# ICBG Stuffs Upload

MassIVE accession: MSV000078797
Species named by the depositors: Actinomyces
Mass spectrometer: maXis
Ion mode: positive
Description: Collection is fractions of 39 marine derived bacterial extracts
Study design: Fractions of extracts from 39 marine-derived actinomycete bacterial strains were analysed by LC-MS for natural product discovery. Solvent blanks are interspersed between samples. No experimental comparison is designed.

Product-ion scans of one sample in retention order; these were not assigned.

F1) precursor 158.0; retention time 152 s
ProductMz;I(rel)
84.3;26.0
88.4;22.8
89.5;27.4
90.0;26.9
98.0;47.5
102.4;24.7
107.5;27.4
116.0;25.1
116.9;33.8
125.0;66.7
125.5;38.8
134.0;100.0
134.9;47.0
144.0;24.7

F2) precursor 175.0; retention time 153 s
ProductMz;I(rel)
46.4;34.4
85.9;34.4
90.5;39.5
107.0;35.0
127.9;35.0
130.7;38.2
133.1;38.2
134.0;49.0
134.9;51.0
139.0;63.0
153.0;40.1
157.0;65.6
159.0;37.6
175.0;100.0

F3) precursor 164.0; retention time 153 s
ProductMz;I(rel)
98.0;26.4
107.0;41.8
107.5;31.8
116.0;24.1
125.0;44.1
125.5;23.6
126.0;23.6
134.0;100.0
134.5;25.9
134.9;36.8
135.0;47.3
143.0;29.1
149.7;25.9
164.0;26.4

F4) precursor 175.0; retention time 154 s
ProductMz;I(rel)
106.6;25.3
107.0;24.1
111.7;26.0
116.0;39.6
116.9;30.6
126.0;23.0
139.0;66.8
141.0;23.4
143.0;24.5
157.0;28.3
157.0;24.9
159.0;45.7
165.5;22.6
175.0;100.0

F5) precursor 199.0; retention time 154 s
ProductMz;I(rel)
78.6;22.9
86.4;23.9
112.3;28.9
116.9;23.4
121.0;42.7
139.0;100.0
140.9;24.8
141.0;54.6
157.0;44.9
157.0;83.5
158.0;23.4
175.0;78.9
176.0;24.3
195.0;23.9

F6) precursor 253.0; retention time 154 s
ProductMz;I(rel)
173.9;25.9
176.9;24.6
180.9;26.8
181.9;27.2
182.9;24.6
189.9;25.4
198.9;88.1
208.9;30.3
216.9;88.1
223.4;25.9
234.9;100.0
235.0;26.3
249.4;26.3
253.0;32.4

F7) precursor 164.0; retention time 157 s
ProductMz;I(rel)
89.0;18.6
99.0;25.6
107.1;21.9
116.0;20.0
116.9;20.0
125.0;100.0
127.9;24.2
134.0;25.6
134.9;19.1
135.0;20.0
137.0;25.6
143.0;20.5
143.5;24.6
152.9;26.5

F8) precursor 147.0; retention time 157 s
ProductMz;I(rel)
50.8;31.1
66.2;4.2
73.6;42.8
98.0;100.0
107.0;75.6
116.0;45.4
116.9;17.7
120.9;34.4
125.0;55.5
131.0;26.0
134.0;68.1
134.5;53.8
134.9;33.6
136.0;42.0

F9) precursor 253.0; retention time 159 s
ProductMz;I(rel)
59.0;14.2
85.2;13.7
180.9;15.4
181.9;20.9
198.9;51.8
200.9;22.7
216.9;45.6
218.5;14.8
218.9;18.3
219.3;18.0
230.9;17.4
234.9;100.0
242.9;14.0
253.0;31.1

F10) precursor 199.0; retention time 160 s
ProductMz;I(rel)
48.6;32.7
86.7;34.5
108.0;31.0
121.0;49.4
122.9;69.6
134.0;34.5
134.9;72.0
139.0;100.0
139.0;37.5
139.5;35.1
157.0;70.8
174.9;32.7
175.0;79.8
177.0;46.4

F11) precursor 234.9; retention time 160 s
ProductMz;I(rel)
94.8;38.2
132.9;35.0
150.9;32.5
158.9;30.6
168.9;28.7
173.9;35.0
177.9;31.8
180.9;47.8
183.0;38.2
214.9;34.4
216.9;100.0
218.9;70.7
234.9;35.7
235.0;86.0

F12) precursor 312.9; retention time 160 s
ProductMz;I(rel)
59.8;28.1
192.9;33.3
216.3;45.0
242.9;28.7
245.9;36.8
258.9;42.1
261.9;34.5
269.9;28.7
276.9;43.8
277.9;34.5
278.9;27.5
288.9;31.0
294.9;100.0
313.2;30.4

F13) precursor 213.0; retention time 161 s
ProductMz;I(rel)
48.6;27.7
98.0;39.4
98.5;27.7
107.0;54.9
116.0;29.6
124.9;31.0
125.0;100.0
134.0;43.7
143.0;53.0
143.5;28.2
153.0;35.7
164.0;27.7
194.9;26.3
212.9;32.4

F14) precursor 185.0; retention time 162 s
ProductMz;I(rel)
74.6;20.7
98.0;51.7
107.0;46.9
116.0;36.7
116.5;24.4
117.5;20.0
125.0;73.8
126.5;23.6
134.0;100.0
134.5;36.4
144.0;36.4
145.5;20.7
156.0;20.0
157.0;29.8

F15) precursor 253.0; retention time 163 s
ProductMz;I(rel)
53.4;24.8
127.9;29.2
136.9;24.3
155.0;24.3
163.9;29.7
164.9;29.7
180.9;24.8
198.9;100.0
216.9;81.7
222.0;28.2
234.9;87.1
239.9;28.7
249.4;32.2
252.9;26.2

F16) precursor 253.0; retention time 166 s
ProductMz;I(rel)
173.0;16.7
178.4;18.9
180.9;33.3
186.9;17.5
198.9;46.1
199.9;25.6
203.9;16.9
203.9;16.9
216.9;40.8
217.9;15.8
218.9;26.7
234.9;100.0
236.9;19.2
253.0;17.5

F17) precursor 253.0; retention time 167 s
ProductMz;I(rel)
117.0;23.5
136.1;19.0
139.0;18.0
146.9;19.6
150.5;18.3
163.1;20.9
180.9;31.1
198.9;100.0
199.9;27.1
202.4;18.6
216.9;44.4
225.7;18.3
234.9;79.1
253.0;36.9

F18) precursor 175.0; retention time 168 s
ProductMz;I(rel)
102.4;25.5
126.9;25.0
131.0;35.3
133.4;28.8
134.0;23.4
134.9;24.5
138.7;35.9
139.0;63.0
141.0;48.9
157.0;96.7
158.0;27.2
159.0;49.5
169.0;26.1
175.0;100.0

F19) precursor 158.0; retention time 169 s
ProductMz;I(rel)
98.0;58.3
107.0;61.0
112.0;20.8
116.0;55.0
117.0;21.2
117.9;19.0
120.9;18.2
121.2;18.2
125.0;100.0
128.9;20.8
134.0;48.3
134.9;28.2
143.0;35.7
143.5;20.4

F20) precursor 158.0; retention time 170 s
ProductMz;I(rel)
46.3;28.5
50.8;30.9
88.1;38.2
98.0;34.5
107.0;39.4
108.0;31.5
116.9;30.9
120.9;27.9
125.0;80.6
134.0;100.0
134.5;33.9
136.9;33.9
143.0;53.3
153.0;35.2

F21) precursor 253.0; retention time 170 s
ProductMz;I(rel)
52.0;36.5
70.1;33.1
78.7;37.8
178.9;40.6
193.9;40.6
194.9;40.6
198.8;34.4
198.9;97.3
200.9;64.2
216.9;88.5
218.9;32.4
235.0;100.0
236.0;54.1
253.0;33.8

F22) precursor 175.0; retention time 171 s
ProductMz;I(rel)
62.2;27.5
121.0;53.4
125.0;29.0
125.5;38.3
127.9;27.5
134.0;33.2
134.9;25.4
139.0;25.4
139.9;28.5
141.0;30.1
153.0;44.6
157.0;75.6
157.0;52.8
175.0;100.0

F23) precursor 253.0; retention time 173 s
ProductMz;I(rel)
55.9;17.9
84.7;18.6
149.9;17.2
150.9;18.3
180.9;23.8
198.9;54.5
199.9;22.8
200.9;17.6
201.9;17.9
216.8;18.3
216.9;41.0
234.9;100.0
236.9;17.9
253.0;43.8

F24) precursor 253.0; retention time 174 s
ProductMz;I(rel)
100.1;18.2
162.4;21.1
175.0;30.2
178.9;21.5
183.9;29.8
194.9;20.0
198.9;53.5
208.9;29.4
216.9;37.8
217.9;27.3
234.9;100.0
235.9;23.3
248.9;20.0
253.0;34.9

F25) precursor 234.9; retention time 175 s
ProductMz;I(rel)
116.5;28.4
139.0;31.1
167.0;30.0
168.9;26.8
180.9;27.4
181.2;25.8
182.9;25.3
183.0;30.0
185.4;26.3
196.9;29.0
198.9;38.9
212.9;33.2
216.9;38.4
234.9;100.0

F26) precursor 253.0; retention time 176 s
ProductMz;I(rel)
106.7;20.9
123.7;19.7
180.7;22.6
180.9;20.5
191.9;21.8
194.9;26.0
198.9;61.1
199.9;20.1
203.9;20.1
216.9;34.3
229.9;22.2
234.9;100.0
248.4;20.9
253.0;33.9

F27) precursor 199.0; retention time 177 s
ProductMz;I(rel)
55.1;31.2
59.7;38.2
61.8;33.3
64.3;36.1
120.9;31.9
122.0;35.4
134.9;57.6
139.0;89.6
141.0;61.1
142.0;33.3
157.0;100.0
158.0;33.3
171.0;38.9
175.0;36.1

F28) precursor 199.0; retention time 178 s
ProductMz;I(rel)
53.9;28.9
114.9;26.4
122.0;27.7
127.1;26.8
139.0;56.2
141.0;34.0
157.0;45.1
157.0;82.6
157.0;25.1
159.0;81.3
165.5;26.8
175.0;100.0
177.0;48.9
193.0;23.4

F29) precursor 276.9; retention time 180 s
ProductMz;I(rel)
61.0;27.6
69.2;23.2
90.7;22.7
110.9;26.1
111.0;39.9
116.9;28.6
134.9;27.6
180.9;22.2
183.9;23.6
216.9;41.4
217.4;22.2
217.9;22.2
230.9;37.9
235.0;100.0

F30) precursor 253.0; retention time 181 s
ProductMz;I(rel)
92.7;23.1
99.9;27.8
140.9;24.1
180.9;29.2
181.9;24.1
198.9;43.5
201.5;23.6
216.9;61.6
220.0;25.5
234.0;30.1
234.9;100.0
236.9;27.8
239.9;23.6
253.0;49.5
